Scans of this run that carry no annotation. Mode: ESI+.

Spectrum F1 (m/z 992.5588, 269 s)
169.1326:100,
572.3283:86,
729.4019:83,
197.1280:81,
325.1860:74,
280.1665:70,
396.2247:67,
862.4772:60,
608.3777:55,
426.2362:54

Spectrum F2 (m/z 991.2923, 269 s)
197.1290:100,
862.4774:94,
280.1646:83,
169.1329:83,
205.1182:82,
426.2336:80,
572.3297:79,
729.4033:68,
603.3460:62,
298.1763:59

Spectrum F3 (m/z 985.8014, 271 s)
325.1850:100,
522.7975:99,
763.4106:90,
396.2266:88,
169.1321:86,
509.3052:79,
448.2302:73,
426.2322:69,
280.1678:62,
183.1504:59

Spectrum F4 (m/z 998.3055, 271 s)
169.1339:100,
197.1273:100,
396.2229:93,
998.2971:71,
325.1860:66,
298.1805:65,
729.4029:64,
211.1445:61,
495.2924:60,
183.1499:57

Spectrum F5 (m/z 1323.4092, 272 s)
1323.4084:100,
325.1865:36,
197.1278:33,
721.4596:30,
274.0912:27,
204.0871:26,
608.3717:24,
509.3079:24,
495.2953:23,
609.3770:22

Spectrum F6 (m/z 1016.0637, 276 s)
325.1855:100,
169.1328:76,
396.2236:68,
197.1274:52,
183.1464:39,
509.3106:39,
143.1179:35,
729.3973:34,
448.2317:30,
566.3245:29

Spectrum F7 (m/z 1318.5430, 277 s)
1143.6512:100,
369.1916:73,
354.1784:66,
468.2631:61,
300.1670:56,
784.9380:55,
453.2470:55,
862.4768:54,
280.1627:50,
1144.6581:49

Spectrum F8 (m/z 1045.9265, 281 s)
226.1185:100,
340.1607:37,
268.1652:30,
410.2379:30,
183.1497:29,
453.2452:29,
889.5512:28,
282.1784:26,
211.1455:26,
197.1292:24

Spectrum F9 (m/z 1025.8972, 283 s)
345.1768:100,
226.1177:46,
436.2544:27,
346.1812:18,
211.1441:17,
780.4268:13,
183.1482:12,
198.1229:12,
408.2600:12,
555.3141:11

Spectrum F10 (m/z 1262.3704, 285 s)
226.1176:100,
1072.0537:68,
211.1447:64,
1071.5593:55,
410.2376:53,
1072.5605:52,
268.1638:47,
367.2328:47,
566.3290:41,
473.2410:31

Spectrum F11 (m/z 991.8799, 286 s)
345.1785:100,
226.1181:70,
436.2529:27,
211.1445:21,
183.1503:20,
346.1822:14,
248.1247:11,
230.1148:11,
323.1698:11,
780.4215:11

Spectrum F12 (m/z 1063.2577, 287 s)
345.1762:100,
226.1186:46,
436.2546:24,
346.1856:14,
198.1230:12,
227.1201:11,
437.2603:9,
780.4226:9,
328.1490:9,
211.1438:9

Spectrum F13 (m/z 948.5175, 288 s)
268.1284:100,
286.1401:88,
381.2148:60,
399.2243:45,
507.2235:42,
948.5135:40,
211.1441:38,
183.1488:31,
371.2271:28,
185.0918:25

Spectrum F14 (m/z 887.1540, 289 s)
226.1181:100,
187.1456:74,
217.1327:63,
816.1161:33,
815.7819:30,
339.1964:30,
110.0705:28,
211.1430:28,
817.1099:28,
507.2223:27

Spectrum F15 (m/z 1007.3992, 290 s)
226.1185:100,
473.2352:73,
245.1277:73,
211.1417:73,
410.2414:62,
776.4692:53,
183.1489:52,
268.1647:47,
943.5045:46,
198.1219:41

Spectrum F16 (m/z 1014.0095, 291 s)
226.1183:100,
183.1474:55,
211.1441:55,
198.1247:48,
436.2563:40,
354.1741:32,
339.2022:30,
624.3831:25,
245.1327:25,
199.1782:25

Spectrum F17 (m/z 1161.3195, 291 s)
226.1201:100,
410.2386:76,
245.1270:58,
619.8230:45,
211.1448:38,
268.1623:34,
183.1488:33,
620.3217:31,
227.1218:30,
566.3311:27

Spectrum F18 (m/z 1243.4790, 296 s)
226.1190:100,
204.0877:47,
584.8073:47,
340.1701:43,
410.2374:36,
566.3307:36,
776.4675:36,
1167.6034:36,
437.2216:35,
889.5458:34

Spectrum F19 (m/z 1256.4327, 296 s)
226.1185:100,
436.2525:66,
367.2328:55,
410.2389:54,
340.1633:50,
438.2433:37,
183.1490:32,
211.1422:32,
323.1674:29,
578.2875:28

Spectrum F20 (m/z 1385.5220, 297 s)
226.1176:100,
345.1771:87,
346.1798:37,
780.4243:36,
555.3143:20,
211.1419:17,
408.2570:17,
436.2504:13,
697.4093:13,
341.1858:12

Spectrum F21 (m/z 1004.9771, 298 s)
226.1180:100,
183.1491:71,
204.0859:50,
211.1437:48,
354.1783:44,
366.1387:34,
138.0543:32,
511.2867:31,
323.1725:30,
327.1645:27

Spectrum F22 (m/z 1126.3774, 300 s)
226.1186:100,
183.1477:60,
323.1718:52,
436.2528:49,
244.1288:38,
204.0845:36,
211.1435:32,
138.0543:27,
598.3007:27,
186.0756:26

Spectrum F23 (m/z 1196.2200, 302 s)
226.1176:100,
183.1477:51,
436.2518:49,
211.1440:40,
323.1731:39,
1059.6089:34,
598.3016:31,
687.3838:28,
624.3705:26,
327.1649:23

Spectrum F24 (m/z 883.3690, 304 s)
226.1178:100,
183.1489:37,
341.1822:31,
211.1446:28,
323.1715:24,
436.2552:21,
198.1234:19,
598.2985:17,
640.3755:15,
507.2234:14

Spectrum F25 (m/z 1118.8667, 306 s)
226.1181:100,
436.2516:44,
183.1479:37,
624.3643:34,
227.1232:33,
211.1420:31,
268.1245:30,
327.1655:24,
345.1721:24,
507.2188:23

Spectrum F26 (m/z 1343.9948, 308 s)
438.2349:100,
439.2351:29,
226.1184:23,
323.1718:18,
436.2532:16,
268.1283:13,
341.1791:10,
624.3707:9,
440.2413:9,
507.2288:8

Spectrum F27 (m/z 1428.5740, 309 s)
226.1181:100,
436.2556:65,
598.2954:29,
183.1471:28,
323.1693:24,
624.3690:24,
511.2881:24,
437.2559:22,
198.1250:22,
211.1414:19

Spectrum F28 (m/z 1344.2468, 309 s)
438.2351:100,
439.2385:25,
226.1171:23,
323.1700:20,
624.3682:17,
185.0916:13,
339.2021:12,
381.2101:12,
198.1280:10,
327.1837:10

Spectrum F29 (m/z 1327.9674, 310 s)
226.1180:100,
286.1392:54,
436.2567:53,
268.1276:35,
399.2229:34,
381.2126:31,
511.2845:28,
624.3707:27,
323.1682:25,
1059.6232:23

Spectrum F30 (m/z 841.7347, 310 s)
226.1173:100,
183.1484:46,
203.1184:43,
155.1152:32,
211.1426:30,
323.1714:30,
436.2515:29,
354.1744:24,
197.1312:23,
624.3701:22

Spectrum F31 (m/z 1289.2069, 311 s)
226.1192:100,
911.4933:71,
410.2415:64,
912.5061:56,
211.1441:50,
465.2184:48,
1167.5972:47,
268.1680:46,
183.1499:45,
1074.5685:44

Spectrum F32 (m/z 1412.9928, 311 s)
341.1822:100,
226.1180:73,
1245.6605:32,
342.1839:24,
436.2554:20,
905.4811:19,
1246.6597:19,
211.1426:15,
323.1649:15,
511.2867:14

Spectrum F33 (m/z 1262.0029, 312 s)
226.1178:100,
436.2569:68,
183.1473:46,
203.1188:40,
598.2986:40,
211.1431:37,
323.1726:36,
511.2874:32,
470.2406:32,
197.1279:27

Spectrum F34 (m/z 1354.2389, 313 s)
226.1181:100,
578.2991:74,
1171.6069:69,
367.2333:62,
473.2393:59,
566.3252:59,
1172.6052:56,
268.1654:54,
183.1503:52,
410.2415:52

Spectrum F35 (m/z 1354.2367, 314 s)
226.1179:100,
410.2386:81,
473.2382:66,
566.3278:58,
183.1489:54,
1171.6088:51,
367.2334:51,
453.2461:51,
318.1413:50,
578.2939:48

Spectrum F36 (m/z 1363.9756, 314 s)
226.1176:100,
623.2803:57,
367.2339:55,
211.1441:51,
410.2413:48,
244.1663:47,
1363.9866:44,
473.2422:41,
344.1946:40,
848.3943:34

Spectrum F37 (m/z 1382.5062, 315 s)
1363.7318:100,
1364.7311:72,
226.1196:67,
453.2428:67,
367.2378:59,
578.2938:57,
1284.6838:50,
410.2360:50,
584.3114:48,
737.3645:48

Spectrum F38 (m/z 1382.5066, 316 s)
1364.7278:100,
1363.7252:72,
410.2413:71,
566.3270:65,
367.2365:58,
1284.6987:57,
578.2990:50,
169.0948:45,
226.1199:44,
736.3643:44

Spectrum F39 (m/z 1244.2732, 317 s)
226.1182:100,
341.1813:92,
268.1290:58,
381.2135:55,
286.1394:53,
399.2221:44,
211.1431:37,
1172.1180:34,
183.1473:30,
1171.6147:28

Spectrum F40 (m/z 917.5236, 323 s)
226.1175:100,
183.1501:64,
211.1445:56,
197.1266:46,
354.1785:40,
323.1707:36,
217.1317:32,
624.3740:32,
226.1550:32,
436.2665:29

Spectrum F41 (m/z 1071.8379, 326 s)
226.1192:100,
183.1474:44,
323.1768:27,
211.1447:27,
436.2500:26,
227.1193:25,
354.1829:24,
624.3650:24,
453.2446:23,
243.1463:21

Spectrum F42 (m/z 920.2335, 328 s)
226.1161:100,
183.1480:33,
211.1444:30,
355.1756:27,
354.1756:24,
640.8783:23,
217.1352:23,
252.1061:20,
507.2320:19,
198.1246:19

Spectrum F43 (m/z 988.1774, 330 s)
226.1194:100,
183.1474:52,
211.1415:37,
205.1153:31,
110.0730:28,
327.1664:26,
309.1571:24,
226.1532:21,
354.1755:21,
323.1721:21

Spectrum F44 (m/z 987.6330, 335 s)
226.1178:100,
211.1441:45,
354.1724:30,
183.1528:27,
323.1685:27,
640.3843:26,
86.0945:24,
436.2560:17,
324.2193:15,
873.5513:15

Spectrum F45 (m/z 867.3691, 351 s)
453.1674:100,
454.1704:27,
455.1759:12,
402.9177:3,
268.1613:3,
183.1537:3,
286.2029:3,
731.0156:3,
806.0295:3,
240.9607:2

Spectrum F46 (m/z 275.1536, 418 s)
275.1520:100,
257.1457:33,
239.1331:24,
169.0526:3,
240.1328:3,
190.9624:3,
155.9401:3,
257.3006:3,
273.1775:3,
198.9822:2

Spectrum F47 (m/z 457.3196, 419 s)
275.1534:100,
293.1646:69,
276.1613:25,
257.1442:23,
239.1335:21,
277.1879:17,
311.1691:5,
277.1600:4,
294.1646:4,
257.0484:4

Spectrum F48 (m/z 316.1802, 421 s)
275.1524:100,
149.0580:41,
293.1630:38,
276.1569:15,
239.1330:15,
257.1400:12,
105.0360:11,
116.9724:9,
240.1338:8,
253.0788:8

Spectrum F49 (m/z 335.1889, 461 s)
335.1900:100,
317.1799:74,
318.1837:15,
189.0050:15,
130.9993:8,
151.0072:7,
165.0058:7,
170.9942:7,
169.0273:6,
178.9772:6

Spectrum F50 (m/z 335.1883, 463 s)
317.1793:100,
335.1901:82,
318.1856:34,
140.9822:18,
170.9967:17,
154.9967:16,
198.0132:16,
225.0175:15,
167.0362:15,
200.0294:14

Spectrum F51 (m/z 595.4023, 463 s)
335.1906:100,
317.1793:85,
336.1927:26,
318.1822:14,
319.1781:5,
339.1698:4,
337.1982:4,
181.0356:4,
337.1034:3,
340.1617:2

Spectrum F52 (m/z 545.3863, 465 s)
335.1903:100,
317.1788:62,
336.1915:22,
318.1851:18,
353.2037:4,
494.0065:3,
542.5048:3,
209.0529:3,
245.1097:3,
543.3358:2

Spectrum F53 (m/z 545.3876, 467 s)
335.1899:100,
317.1803:71,
336.1931:27,
318.1809:14,
184.0726:11,
274.0024:6,
323.7014:5,
374.0037:5,
316.9996:5,
206.0680:5

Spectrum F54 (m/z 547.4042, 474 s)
311.1890:100,
329.2002:67,
293.1787:18,
312.1898:14,
330.2017:11,
294.1850:9,
313.2271:4,
240.0355:3,
419.7989:3,
506.3539:3

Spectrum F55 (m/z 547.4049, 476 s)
329.2014:100,
311.1913:87,
293.1778:32,
312.1946:28,
330.2066:27,
373.2137:14,
184.0734:8,
255.2303:8,
274.9995:7,
358.8144:7

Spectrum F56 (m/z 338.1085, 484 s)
189.0059:100,
319.1931:79,
170.9952:71,
157.0174:54,
185.0108:54,
167.0370:51,
174.9899:50,
176.9861:43,
158.9921:41,
159.0095:40

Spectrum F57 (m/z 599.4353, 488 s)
337.2063:100,
355.2166:21,
319.1945:20,
338.2119:13,
320.1997:7,
321.2324:3,
339.2182:2,
356.2143:2

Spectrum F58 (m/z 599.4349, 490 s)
337.2055:100,
319.1936:29,
355.2158:23,
338.2097:15,
320.2029:7,
339.2171:4,
321.2240:4,
356.2232:3

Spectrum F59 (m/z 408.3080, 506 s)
184.0748:100,
264.2686:40,
250.1783:17,
220.1725:8,
367.2149:8,
178.0134:8,
102.0895:7,
391.1970:7,
174.9860:7,
365.0626:6

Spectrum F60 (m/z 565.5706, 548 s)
310.3130:100,
282.2825:61,
311.3154:21,
309.3228:20,
281.2945:18,
299.3066:17,
327.3325:17,
565.5670:7,
170.0632:7,
260.0066:5

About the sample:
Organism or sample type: Homo sapiens
Mass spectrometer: maXis
Extract: methanol-water (4:1)
Method: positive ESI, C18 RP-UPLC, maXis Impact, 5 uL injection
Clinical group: healthy
Material: breast milk
